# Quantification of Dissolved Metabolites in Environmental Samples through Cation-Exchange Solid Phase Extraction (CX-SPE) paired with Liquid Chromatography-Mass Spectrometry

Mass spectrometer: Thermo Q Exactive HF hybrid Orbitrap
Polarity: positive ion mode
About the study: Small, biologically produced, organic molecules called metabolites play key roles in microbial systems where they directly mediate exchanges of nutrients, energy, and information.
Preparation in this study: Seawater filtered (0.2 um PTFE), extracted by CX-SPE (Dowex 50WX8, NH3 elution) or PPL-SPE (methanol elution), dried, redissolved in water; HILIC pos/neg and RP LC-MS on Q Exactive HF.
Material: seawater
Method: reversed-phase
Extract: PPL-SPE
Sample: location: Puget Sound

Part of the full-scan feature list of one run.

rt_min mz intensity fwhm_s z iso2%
10.88 94.546 1.2e5 15 - -
10.89 267.175 2.4e5 3 1 -
10.89 91.030 1.1e5 60 - -
10.90 570.459 1.8e5 4 1 -
10.90 124.041 1.0e5 8 - -
10.92 526.433 4.1e5 3 1 5
10.92 114.018 2.7e5 356 - -
10.92 232.170 7.5e4 3 - -
10.92 192.062 1.5e5 486 - -
10.93 200.008 3.0e5 458 - -
10.93 332.965 2.0e5 5 - -
10.93 351.100 9.3e4 3 - -
10.93 102.027 6.8e4 2 - -
10.94 330.171 7.9e4 3 - -
10.94 190.050 2.6e5 4 1 -
10.94 205.086 2.5e5 3 - -
10.94 343.097 1.3e5 3 - -
10.94 412.249 1.3e5 3 1 -
10.94 397.097 6.5e4 3 - -
10.95 421.353 8.3e4 4 - -
10.95 217.076 7.2e4 3 - -
10.96 443.335 1.3e5 4 1 -
10.96 124.041 9.4e4 6 - -
10.96 265.253 8.1e4 4 - -
10.96 283.264 3.7e5 4 1 -
10.96 297.243 2.6e5 7 1 -
10.96 271.206 7.2e4 4 - -
10.98 95.050 2.5e5 26 - -
10.98 102.092 1.6e5 6 - -
10.98 303.232 7.8e4 8 - -
10.98 350.327 3.2e5 4 1 -
10.98 377.327 1.5e5 4 1 -
10.98 269.190 1.1e5 5 1 -
10.98 355.282 1.1e5 4 1 -
10.98 151.097 6.5e4 3 - -
10.99 399.309 8.2e4 4 - -
10.99 333.300 7.6e4 6 - -
10.99 329.212 1.0e5 4 - -
11.03 111.021 3.5e5 34 - -
11.03 388.270 2.5e5 5 - -
11.03 102.092 1.7e5 6 - -
11.03 251.131 9.9e4 2 - -
11.03 124.041 9.5e4 7 - -
11.03 210.104 7.8e4 3 - -
11.04 173.133 2.6e5 3 1 -
11.04 255.211 2.2e5 3 1 -
11.04 462.243 1.2e5 3 1 -
11.04 230.618 1.1e5 3 2 -
11.04 393.225 9.1e4 4 - -
11.04 211.112 7.6e4 3 - -
11.04 301.217 6.7e4 5 - -
11.04 467.223 2.1e5 3 1 -
11.04 279.232 1.9e5 11 - -
11.04 299.201 7.7e4 6 - -
11.04 421.217 7.5e4 3 - -
11.05 231.625 2.3e5 3 2 -
11.05 208.623 1.9e5 3 2 -
11.05 330.337 1.4e5 3 1 -
11.05 393.305 1.1e5 4 1 -
11.05 325.238 7.9e4 5 - -
11.05 271.206 6.7e4 6 - -
11.08 414.304 8.4e4 9 - -
11.08 496.307 7.3e4 7 1 -
11.09 94.546 1.2e5 8 - -
11.10 540.333 6.5e4 4 - -
11.12 124.041 1.0e5 7 - -
11.14 110.519 6.7e4 20 - -
11.14 453.284 6.6e4 7 - -
11.15 319.191 6.4e4 3 - -
11.15 452.280 1.6e5 7 - -
11.16 408.254 3.5e5 7 1 -
11.16 296.971 2.5e5 454 - -
11.20 209.077 1.3e5 10 - -
11.22 91.030 1.2e5 20 - -
11.22 216.095 1.1e5 35 - -
11.22 299.258 3.2e5 6 - -
11.22 364.228 2.3e5 3 1 -
11.22 414.304 1.0e5 5 - -
11.26 301.217 1.9e5 3 1 -
11.26 102.092 1.7e5 4 - -
11.26 300.262 7.2e4 6 - -
11.26 496.422 1.3e5 4 1 -
11.27 124.041 1.0e5 9 - -
11.30 452.395 2.4e5 3 1 -
11.30 111.021 3.5e5 18 - -
11.30 288.939 8.0e4 251 - -
11.32 188.564 3.4e5 15 - -
11.33 408.369 3.0e5 4 1 -
11.33 395.241 1.7e5 5 1 -
11.34 418.317 7.0e4 4 - -
11.35 364.343 1.9e5 3 1 -
11.35 102.092 1.7e5 6 - -
11.36 188.564 3.1e5 3 - -
11.36 369.298 6.6e4 3 - -
11.37 303.232 4.0e5 3 1 -
11.37 102.092 1.7e5 5 - -
11.37 348.290 1.3e5 3 1 -
11.37 320.259 1.1e5 3 - -
11.38 281.248 6.9e4 13 - -
11.38 327.253 2.9e5 5 1 -
11.38 247.133 9.4e4 6 2 -
11.39 95.050 2.0e5 2 - -
11.39 209.077 9.3e4 4 - -
11.39 162.547 6.8e4 45 - -
11.39 188.564 3.4e5 3 - -
11.39 124.041 9.7e4 5 - -
11.40 403.233 2.0e5 3 1 -
11.40 448.291 7.2e4 3 - -
11.40 102.041 7.2e4 5 - -
11.42 340.264 1.9e5 3 1 -
11.46 253.147 6.7e4 3 - -
11.46 257.227 1.2e5 3 1 -
11.48 94.546 1.2e5 6 - -
11.48 226.146 1.9e5 3 2 -
11.49 246.659 2.8e5 3 2 -
11.49 95.050 2.1e5 10 - -
11.49 331.285 8.9e4 3 - -
11.49 415.237 7.1e4 2 - -
11.51 102.041 6.6e4 2 - -
11.52 102.092 1.8e5 8 - -
11.52 216.096 1.2e5 32 - -
11.52 109.522 1.1e5 304 - -
11.53 103.032 2.5e5 374 - -
11.53 94.546 1.3e5 6 - -
11.53 280.264 7.6e4 4 - -
11.54 124.042 9.1e4 3 - -
11.57 111.021 3.9e5 15 - -
11.57 188.564 3.3e5 8 - -
11.58 386.125 7.1e4 3 - -
11.59 256.264 3.8e5 4 1 -
11.59 209.077 1.3e5 9 - -
11.60 124.041 9.0e4 10 - -
11.61 225.030 2.2e5 441 - -
11.61 336.327 1.1e5 3 - -
11.62 285.222 2.6e5 8 - -
11.63 95.050 1.9e5 5 - -
11.64 286.225 6.9e4 6 - -
11.65 102.027 6.9e4 6 - -
11.67 130.522 7.1e4 130 - -
11.69 270.279 4.2e5 3 1 -
11.69 256.264 2.9e5 4 1 -
11.70 95.050 2.1e5 2 - -
11.70 94.546 1.1e5 6 - -
11.71 282.280 6.8e4 3 - -
11.73 95.050 1.8e5 1 - -
11.73 305.248 1.5e5 4 1 -
11.73 102.092 1.7e5 25 - -
11.76 102.027 7.2e4 7 - -
11.77 188.564 3.0e5 8 - -
11.77 476.280 7.8e4 8 - -
11.78 463.131 3.2e5 3 1 19
11.78 485.113 1.4e5 3 1 21
11.78 371.102 8.6e4 3 - -
11.78 480.158 3.4e5 3 1 22
11.78 223.064 8.8e4 3 - -
11.78 297.083 8.5e4 3 - -
11.78 508.190 8.3e4 3 1 -
11.79 445.121 1.1e5 3 - -
11.79 95.050 1.8e5 6 - -
11.81 124.041 8.7e4 8 - -
11.82 283.264 4.2e5 3 1 -
11.82 420.290 9.4e4 3 - -
11.82 265.253 9.3e4 4 - -
11.84 188.564 2.8e5 2 - -
11.84 95.050 1.7e5 5 - -
11.88 209.043 2.3e5 423 - -
11.88 196.017 3.4e5 455 - -
11.88 171.138 3.0e5 3 1 -
11.88 403.306 2.0e5 3 1 -
11.88 448.364 1.7e5 3 1 -
11.89 94.546 1.2e5 3 - -
11.93 95.050 1.8e5 6 - -
11.94 282.280 3.0e5 4 1 -
11.94 124.041 8.6e4 6 - -
11.95 188.564 2.7e5 6 - -
11.95 270.280 1.2e5 4 1 -
11.95 352.322 1.4e5 4 1 -
11.97 211.985 7.3e4 329 - -
11.97 326.306 7.4e4 4 - -
11.98 94.546 1.2e5 8 - -
12.00 377.248 1.7e5 3 1 -
12.01 353.121 6.6e4 3 - -
12.02 95.050 1.7e5 2 - -
12.03 451.275 1.7e5 5 - -
12.03 423.244 1.0e5 3 1 -
12.05 94.546 1.0e5 8 - -
12.05 91.030 1.3e5 49 - -
12.06 95.050 1.7e5 3 - -
12.07 124.041 9.1e4 12 - -
12.09 356.316 9.4e4 4 - -
12.10 209.077 9.7e4 3 - -
12.10 240.162 3.3e5 3 2 -
12.10 359.316 1.4e5 3 1 -
12.10 443.269 9.8e4 3 - -
12.10 310.311 9.2e4 12 1 -
12.11 260.675 4.1e5 3 2 -
12.11 124.042 1.0e5 1 - -
12.13 188.564 2.8e5 5 - -
12.13 181.015 7.3e4 4 - -
12.16 479.097 1.4e5 8 - -
12.16 209.077 1.0e5 7 - -
12.16 317.940 6.7e4 15 - -
12.19 308.295 1.1e5 8 - -
12.20 520.313 6.9e4 6 - -
12.20 181.015 6.8e4 3 - -
12.20 354.337 1.3e5 6 1 -
12.20 94.546 1.2e5 11 - -
12.20 102.041 7.2e4 6 - -
12.21 188.564 2.7e5 1 2 -
12.24 124.041 1.0e5 3 - -
12.24 276.914 1.7e5 370 - -
12.25 384.327 9.6e4 3 1 -
12.25 111.021 4.0e5 28 - -
12.25 271.275 3.6e5 3 1 -
12.25 181.048 1.5e5 338 - -
12.25 483.377 6.7e4 2 2 -
12.26 188.564 2.9e5 6 - -
12.26 428.199 6.5e4 3 - -
12.26 451.275 4.4e5 3 1 6
12.26 91.030 1.3e5 6 - -
12.26 427.369 1.2e5 3 1 -
12.26 423.244 9.3e4 4 - -
12.26 184.038 6.5e4 253 - -
12.27 124.041 9.0e4 7 - -
12.27 263.612 7.1e4 4 - -
12.27 181.015 6.8e4 2 - -
12.28 479.096 2.2e5 5 1 15
12.29 110.522 3.6e5 387 - -
12.29 95.044 1.7e5 363 - -
12.31 309.908 1.0e5 175 - -
12.32 123.046 3.1e5 382 - -
12.32 111.021 4.0e5 4 - -
12.32 123.545 1.3e5 269 - -
12.33 247.013 6.4e4 109 - -
12.33 91.030 1.5e5 10 - -
12.33 123.551 1.2e5 226 - -
12.34 102.092 1.6e5 4 - -
12.35 209.077 1.1e5 5 - -
12.36 188.564 2.7e5 6 - -
12.37 181.015 7.2e4 5 - -
12.37 310.311 4.1e5 3 1 -
12.38 95.050 1.6e5 12 - -
12.39 124.041 8.5e4 6 - -
12.40 209.077 1.0e5 2 - -
12.41 181.015 6.8e4 3 - -
12.42 102.092 1.6e5 2 - -
12.44 188.564 2.7e5 2 - -
12.48 94.546 1.1e5 16 - -
12.50 462.343 9.5e4 3 - -
12.50 213.983 1.4e5 506 - -
12.51 95.050 1.6e5 17 - -
12.52 554.177 4.0e5 3 1 22
12.52 371.102 1.1e5 3 - -
12.52 334.311 7.6e4 3 - -
12.53 236.173 7.6e4 5 - -
12.55 102.092 1.7e5 5 - -
12.58 405.279 1.1e5 4 1 -
12.59 431.385 1.1e5 3 1 -
12.60 226.180 2.1e5 3 1 -
12.60 209.154 9.5e4 3 - -
12.60 408.309 6.5e4 3 - -
12.61 298.311 1.3e5 6 1 -
12.61 181.015 7.9e4 8 - -
12.62 384.327 4.2e5 3 1 -
12.62 216.097 1.2e5 104 - -
12.62 111.021 4.3e5 17 - -
12.62 109.023 2.5e5 579 - -
12.62 102.092 1.6e5 2 - -
12.63 199.014 7.2e4 297 - -
12.65 336.327 1.6e5 4 - -
12.65 94.547 1.2e5 6 - -
12.65 124.041 9.5e4 3 - -
12.65 181.015 7.2e4 3 - -
12.66 508.422 1.2e5 3 1 -
12.66 476.323 7.0e4 3 - -
12.67 324.327 8.7e4 4 - -
12.68 297.279 6.6e4 3 - -
12.68 188.564 2.4e5 2 2 -
12.68 209.077 1.3e5 69 - -
12.69 395.278 3.3e5 3 1 -
12.70 111.021 4.6e5 5 - -
12.70 390.322 9.9e4 3 - -
12.70 181.015 7.1e4 3 - -
12.70 283.264 7.1e4 6 - -
12.72 244.191 3.0e5 3 1 -
12.72 464.396 2.4e5 3 1 -
12.72 431.385 1.7e5 3 1 -
12.72 209.154 1.1e5 3 - -
12.72 226.180 2.7e5 4 1 -
12.72 188.564 2.5e5 2 - -
12.72 384.348 1.5e5 3 1 -
12.72 408.309 9.4e4 4 1 -
12.73 198.186 8.2e4 3 - -
12.74 326.379 9.5e4 10 - -
12.75 410.363 9.6e4 3 1 -
12.75 188.564 2.8e5 4 - -
12.79 181.015 7.4e4 8 - -
12.79 534.438 6.9e4 3 - -
12.80 420.369 2.0e5 3 1 -
12.81 95.050 1.4e5 16 - -
12.82 324.327 7.2e4 4 - -
12.82 188.564 2.5e5 4 - -
12.84 102.092 1.6e5 10 - -
12.84 111.021 4.4e5 8 - -
12.86 490.411 1.3e5 3 1 -
12.86 378.222 1.2e5 4 1 -
12.87 94.546 1.1e5 2 - -
12.87 181.015 7.5e4 3 - -
12.88 386.342 2.9e5 4 1 -
12.88 326.379 1.6e5 5 1 -
12.90 188.564 2.5e5 2 - -
12.91 181.014 6.6e4 2 - -
12.92 188.564 2.3e5 2 - -
12.92 416.338 1.2e5 4 1 -
12.92 371.316 1.0e5 3 - -
12.93 421.293 2.0e5 4 1 -
12.94 188.564 2.2e5 2 - -
12.94 446.385 1.4e5 3 1 -
12.96 181.015 9.2e4 3 - -
12.97 95.050 1.4e5 13 - -
12.97 91.030 1.7e5 55 - -
12.98 94.547 7.5e4 6 - -
12.99 102.092 1.7e5 6 - -
12.99 188.564 2.4e5 4 - -
13.03 181.015 8.3e4 5 - -
13.04 102.092 1.5e5 2 - -
13.05 94.546 1.2e5 13 - -
13.06 510.280 2.7e5 3 1 9
13.06 555.338 1.0e5 3 1 -
13.06 527.307 8.3e4 3 1 -
13.07 463.321 1.1e5 3 - -
13.08 111.541 2.5e5 19 - -
13.08 237.661 1.0e5 3 2 -
13.08 321.316 3.9e5 3 1 -
13.08 422.295 2.0e5 3 1 -
13.08 360.324 1.1e5 3 1 -
13.08 181.015 8.6e4 3 - -
13.08 465.269 8.4e4 3 - -
13.09 383.400 1.7e5 4 1 -
13.09 113.036 8.5e4 7 - -
13.09 242.199 6.5e4 3 - -
13.10 143.061 2.5e5 233 - -
13.10 413.267 1.6e5 2 1 -
13.10 436.343 1.5e5 3 - -
13.11 156.991 1.2e5 340 - -
13.11 212.033 7.7e4 316 - -
13.11 392.238 2.5e5 3 1 -
13.11 188.564 2.5e5 8 - -
13.14 628.195 2.9e5 2 1 27
13.17 102.092 1.7e5 19 - -
13.18 188.564 2.0e5 2 - -
13.18 181.015 8.3e4 2 - -
13.19 124.043 7.7e4 2 - -
13.21 423.309 1.9e5 2 1 -
13.22 95.050 1.5e5 6 - -
13.22 94.547 1.0e5 12 - -
13.22 130.534 1.5e5 192 - -
13.22 181.014 8.4e4 2 - -
13.22 352.358 7.9e4 4 - -
13.23 209.988 1.1e5 469 - -
13.23 492.427 9.1e4 3 - -
13.25 151.035 3.5e5 101 1 -
13.25 181.015 8.5e4 5 - -
13.26 188.564 2.3e5 5 - -
13.29 114.559 9.9e4 188 - -
13.30 448.400 7.0e4 3 - -
13.32 95.050 1.2e5 8 - -
13.34 124.041 7.2e4 1 - -
13.35 138.996 1.3e5 330 - -
13.36 181.015 9.8e4 3 - -
13.38 91.030 1.4e5 5 - -
13.41 102.092 1.4e5 3 - -
13.43 124.041 6.9e4 4 - -
13.44 188.564 1.9e5 2 - -
13.46 188.564 2.3e5 12 - -
13.46 95.050 1.3e5 14 - -
13.46 215.090 1.7e5 247 - -
13.48 102.092 1.6e5 7 - -
13.48 224.012 9.1e4 258 - -
13.48 419.316 7.9e4 8 - -
13.49 181.014 8.8e4 1 - -
13.51 181.014 9.1e4 1 - -
13.53 91.030 1.4e5 8 - -
13.56 94.546 1.0e5 8 - -
13.59 102.092 1.5e5 11 - -
13.59 181.015 8.7e4 3 - -
13.62 91.030 1.4e5 20 - -
13.63 181.015 8.1e4 2 - -
13.65 124.041 6.9e4 9 - -
13.65 216.097 1.2e5 29 - -
13.67 702.214 2.6e5 3 1 33
13.70 136.076 6.6e4 276 - -
13.73 188.564 2.1e5 7 - -
13.74 128.107 7.4e4 526 - -
13.74 368.154 1.1e5 4 1 -
13.74 193.974 6.6e4 219 - -
13.76 209.077 1.0e5 35 - -
13.76 326.840 7.4e4 175 - -
13.78 188.564 2.0e5 1 - -
13.78 102.092 1.5e5 10 - -
